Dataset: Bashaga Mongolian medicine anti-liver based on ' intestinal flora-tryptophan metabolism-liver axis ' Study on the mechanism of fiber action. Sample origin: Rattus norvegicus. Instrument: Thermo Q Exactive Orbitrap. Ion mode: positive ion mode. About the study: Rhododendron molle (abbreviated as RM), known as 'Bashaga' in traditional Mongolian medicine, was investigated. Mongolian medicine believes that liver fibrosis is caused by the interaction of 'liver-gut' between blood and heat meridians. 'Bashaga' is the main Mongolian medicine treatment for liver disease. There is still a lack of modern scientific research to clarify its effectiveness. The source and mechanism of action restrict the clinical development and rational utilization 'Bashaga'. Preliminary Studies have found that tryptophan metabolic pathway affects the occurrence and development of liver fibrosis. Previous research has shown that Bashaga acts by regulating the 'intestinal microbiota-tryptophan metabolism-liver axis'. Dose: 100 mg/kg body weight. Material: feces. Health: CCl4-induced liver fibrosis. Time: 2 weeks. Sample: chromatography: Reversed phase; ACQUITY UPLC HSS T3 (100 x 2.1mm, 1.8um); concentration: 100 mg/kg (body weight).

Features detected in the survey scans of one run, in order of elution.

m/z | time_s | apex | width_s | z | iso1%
317.2110 | 225 | 8.5e5 | 67 | - | -
367.0815 | 225 | 8.3e5 | 9 | - | -
349.2583 | 225 | 7.6e5 | 13 | - | -
279.1591 | 225 | 7.5e5 | 84 | - | -
235.1329 | 225 | 7.4e5 | 32 | - | -
435.2857 | 225 | 7.1e5 | 17 | - | -
365.1960 | 225 | 6.9e5 | 15 | - | -
385.2203 | 225 | 6.4e5 | 17 | - | -
496.3041 | 225 | 5.9e5 | 11 | - | -
217.1224 | 225 | 5.3e5 | 34 | - | -
167.1068 | 225 | 5.2e5 | 52 | - | -
347.1128 | 225 | 5.0e5 | 30 | - | -
153.0547 | 225 | 4.6e5 | 39 | - | -
367.2480 | 225 | 4.1e5 | 24 | - | -
355.2481 | 225 | 4.1e5 | 26 | - | -
195.1018 | 225 | 3.4e5 | 17 | - | -
153.0111 | 225 | 3.3e5 | 45 | - | -
293.1381 | 225 | 3.3e5 | 15 | - | -
271.1542 | 225 | 3.3e5 | 15 | - | -
299.1851 | 225 | 3.2e5 | 15 | - | -
345.2276 | 225 | 2.8e5 | 11 | - | -
129.0702 | 225 | 2.7e5 | 21 | - | -
345.2061 | 225 | 2.6e5 | 47 | - | -
115.0546 | 225 | 2.6e5 | 17 | - | -
461.2891 | 225 | 2.5e5 | 17 | - | -
201.1274 | 225 | 2.5e5 | 43 | - | -
145.0649 | 225 | 2.4e5 | 13 | - | -
291.1954 | 227 | 1.7e6 | 39 | 1 | 19
295.2266 | 227 | 1.3e6 | 62 | - | -
389.1594 | 227 | 1.2e6 | 8 | - | -
313.2373 | 227 | 1.1e6 | 15 | - | -
331.2478 | 227 | 1.0e6 | 13 | - | -
253.1435 | 227 | 1.0e6 | 17 | - | -
205.0861 | 227 | 8.8e5 | 28 | - | -
149.0598 | 227 | 8.2e5 | 26 | - | -
323.1965 | 227 | 6.7e5 | 8 | - | -
371.2417 | 227 | 6.2e5 | 28 | - | -
448.2801 | 227 | 6.0e5 | 13 | - | -
432.2959 | 227 | 5.6e5 | 8 | - | -
325.2007 | 227 | 5.5e5 | 34 | - | -
